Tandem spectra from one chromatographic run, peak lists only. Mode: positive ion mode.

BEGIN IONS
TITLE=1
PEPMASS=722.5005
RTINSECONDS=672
722.4996 100
720.4882 3
719.5988 8
685.4333 8
669.4263 3
641.5156 16
537.3450 5
407.2075 3
81.0334 3
END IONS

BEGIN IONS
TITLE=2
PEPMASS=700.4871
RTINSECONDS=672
700.4851 100
698.7927 9
698.5584 7
698.4600 10
698.2720 7
698.1298 12
697.5820 6
697.5066 5
642.5152 4
641.5106 8
582.3768 5
416.3256 5
356.0784 4
355.0787 8
223.0648 5
END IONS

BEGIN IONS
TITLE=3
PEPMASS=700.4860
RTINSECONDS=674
700.4855 100
698.7903 5
698.5852 4
698.4721 8
698.4233 5
698.1281 5
697.5621 6
669.4272 3
641.5161 12
632.5662 3
625.4050 6
577.4783 4
END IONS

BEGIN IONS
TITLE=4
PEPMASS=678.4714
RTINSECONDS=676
678.4739 100
676.9159 7
676.4202 4
675.5416 12
626.4081 4
625.3870 4
581.3643 5
542.4314 4
541.4142 8
316.1953 6
147.0436 6
END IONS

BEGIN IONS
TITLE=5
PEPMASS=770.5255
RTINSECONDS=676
770.5312 100
768.5215 8
715.4524 6
714.4543 6
713.4736 11
625.4039 6
495.2598 6
277.2183 10
233.1925 7
165.0931 8
END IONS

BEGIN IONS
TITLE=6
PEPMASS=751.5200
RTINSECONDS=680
751.5205 100
750.0164 9
749.7684 5
749.5202 16
749.0140 40
748.5954 4
748.5173 40
713.4448 3
704.5300 6
703.5305 5
685.5152 4
684.5050 15
683.5021 19
670.4271 4
669.4191 9
583.4731 7
438.2906 3
403.2620 5
325.2163 5
277.2191 5
END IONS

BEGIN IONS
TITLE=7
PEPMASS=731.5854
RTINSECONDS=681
731.5841 60
730.0065 83
729.5031 100
729.4211 9
728.5211 11
728.0068 7
715.6918 3
673.4479 3
669.4338 3
665.5533 4
END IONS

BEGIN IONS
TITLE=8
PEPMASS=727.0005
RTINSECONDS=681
727.0016 100
724.5957 8
724.4734 8
723.9954 11
723.5928 12
713.4397 6
685.4396 24
669.4156 19
625.4010 7
581.3714 7
464.2642 7
463.2746 21
462.2693 69
445.2623 9
444.2585 12
327.2363 7
277.2177 6
165.0946 9
END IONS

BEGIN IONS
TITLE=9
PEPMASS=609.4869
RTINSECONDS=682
609.4872 37
607.5265 10
607.4683 2
589.5185 4
329.2410 3
328.2334 18
327.2302 100
323.2506 4
END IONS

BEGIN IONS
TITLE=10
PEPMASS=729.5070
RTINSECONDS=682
729.5048 100
727.5011 18
727.2908 5
727.0026 37
726.4978 31
713.4570 2
686.4480 4
685.4661 6
669.4174 9
625.3951 3
233.1875 2
END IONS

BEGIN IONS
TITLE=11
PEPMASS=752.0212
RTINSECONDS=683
752.0228 57
750.0184 11
749.6006 7
749.5161 15
749.0115 17
748.5262 6
705.5322 11
704.5319 50
703.5287 100
703.4458 3
684.5021 7
683.4966 14
670.4211 4
669.4485 6
669.4135 5
587.5078 4
583.4730 4
419.2583 10
329.2446 6
321.2410 5
277.2195 4
233.1929 7
133.0857 3
END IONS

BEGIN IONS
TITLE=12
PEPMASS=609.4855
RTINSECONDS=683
609.4855 38
607.5286 9
589.5206 4
329.2390 3
328.2332 18
327.2302 100
END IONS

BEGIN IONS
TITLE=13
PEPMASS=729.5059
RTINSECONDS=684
729.5049 100
728.0020 7
727.8754 3
727.6944 4
727.4981 14
727.2724 3
727.0908 3
727.0081 32
726.5020 30
713.4504 4
686.4525 4
685.4327 11
670.4245 5
669.4133 5
625.4039 4
419.2538 6
END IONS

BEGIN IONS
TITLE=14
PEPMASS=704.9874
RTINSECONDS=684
704.9866 100
701.4822 6
639.5167 13
626.3978 10
625.3951 10
420.2593 7
419.2537 25
355.0755 10
277.2191 8
233.1917 7
END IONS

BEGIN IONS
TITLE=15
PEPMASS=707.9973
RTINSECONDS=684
707.9963 100
705.9935 14
705.4981 30
704.9901 53
704.4908 53
704.4243 5
669.4293 4
640.5352 4
626.4045 3
625.3951 16
581.3661 7
420.2654 7
419.2505 5
407.2069 4
278.2267 4
277.2208 13
233.1948 9
126.1038 3
END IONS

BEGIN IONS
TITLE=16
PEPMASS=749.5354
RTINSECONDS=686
747.5283 2
745.8554 3
713.4427 2
705.5363 17
704.5331 63
703.5276 100
703.4363 2
683.4916 2
669.4200 5
420.2594 3
419.2559 23
329.2442 3
233.1933 2
END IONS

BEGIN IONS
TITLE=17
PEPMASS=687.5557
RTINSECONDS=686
687.5571 100
685.9778 19
685.4750 42
684.4759 7
684.4113 5
326.2166 5
END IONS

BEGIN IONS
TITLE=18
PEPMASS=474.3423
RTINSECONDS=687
474.3432 100
472.3698 4
472.3300 7
471.3909 3
471.3399 6
209.0524 10
208.0432 19
117.9610 2
END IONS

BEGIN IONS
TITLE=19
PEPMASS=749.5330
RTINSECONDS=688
747.5651 2
745.8436 3
705.5380 11
704.5326 48
703.5291 100
669.4238 6
420.2593 7
419.2606 18
177.1137 3
END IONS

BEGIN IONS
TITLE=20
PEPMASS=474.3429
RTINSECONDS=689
474.3427 100
472.3318 3
471.3397 6
209.0492 5
208.0461 12
END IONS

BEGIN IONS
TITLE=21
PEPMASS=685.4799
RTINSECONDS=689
685.4818 100
683.5615 4
683.4728 10
682.9783 15
682.5509 3
682.4757 18
669.4070 4
626.4155 5
625.3931 4
618.5217 12
617.5186 30
493.3152 4
451.2433 3
END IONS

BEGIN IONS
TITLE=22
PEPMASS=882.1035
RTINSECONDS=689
882.1022 100
880.5703 2
847.5881 2
847.1047 2
846.5834 3
801.5045 3
451.2285 3
363.1777 2
END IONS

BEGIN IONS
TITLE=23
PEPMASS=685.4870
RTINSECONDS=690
685.4778 100
683.9699 6
683.4671 11
682.9741 19
682.6114 9
682.5472 7
682.4717 17
625.3902 5
618.5171 33
617.5181 80
617.4434 5
405.2617 7
90.9799 4
END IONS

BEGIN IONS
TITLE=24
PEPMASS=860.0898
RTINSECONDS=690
860.0855 100
857.6061 3
857.2529 3
857.1030 3
856.8380 2
845.5208 2
825.0620 2
824.5632 2
801.4933 2
407.2047 2
233.1942 4
END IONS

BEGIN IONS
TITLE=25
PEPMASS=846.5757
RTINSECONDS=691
846.5767 100
845.0723 8
844.8289 7
844.5734 5
808.5490 3
713.4387 3
682.5550 8
681.5433 15
451.2396 3
277.2224 3
END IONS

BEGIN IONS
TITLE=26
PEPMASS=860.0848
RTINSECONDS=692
860.0876 100
858.1295 2
857.6068 4
857.2560 2
857.1078 2
856.3194 2
826.9479 1
825.0692 4
801.4894 2
757.4839 2
714.4665 2
669.4191 2
632.3793 2
407.2086 2
233.1911 2
END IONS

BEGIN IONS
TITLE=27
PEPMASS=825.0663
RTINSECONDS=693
825.0638 100
823.5497 4
823.0467 4
822.6057 3
809.3287 4
758.4852 3
757.4725 4
669.4193 3
451.2408 3
158.9635 3
END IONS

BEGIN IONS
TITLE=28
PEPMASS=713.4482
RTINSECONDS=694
713.4478 100
710.0986 1
645.5335 1
644.5317 8
643.5308 20
500.8016 2
500.2880 1
474.3449 2
448.2344 1
327.2316 1
90.9792 1
END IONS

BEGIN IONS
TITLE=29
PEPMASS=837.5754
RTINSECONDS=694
837.5715 100
835.6009 2
835.1033 1
834.6058 2
834.0583 2
803.0532 1
802.5478 2
802.4937 2
801.5013 2
758.4700 2
757.4742 4
713.4517 2
703.5311 2
670.4238 1
669.4232 3
625.3961 1
581.3809 1
451.2252 2
407.2054 2
233.1932 2
133.0895 2
END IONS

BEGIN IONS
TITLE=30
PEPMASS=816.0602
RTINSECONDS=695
816.0626 100
813.5685 1
813.2869 1
813.0799 1
801.5225 1
781.0394 1
780.5378 1
758.4651 1
757.4708 2
713.4470 2
703.5322 1
669.4213 2
626.3804 1
625.3926 1
495.2543 1
407.2065 1
277.2159 1
234.1959 1
233.1941 2
203.1213 1
121.0681 2
END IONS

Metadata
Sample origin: Homo sapiens
Mass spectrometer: maXis
Preparation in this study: Feces extracted in 50% MeOH with sulfamethazine, diluted 10x, C18 reversed-phase UHPLC on a Bruker maXis Impact QTOF.
Run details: method: C18 RP-UHPLC, Bruker maXis Impact; extract: 50% methanol; material: feces; clinical group: HIV infection with opioid and methamphetamine addiction; treatment: with buffer
Data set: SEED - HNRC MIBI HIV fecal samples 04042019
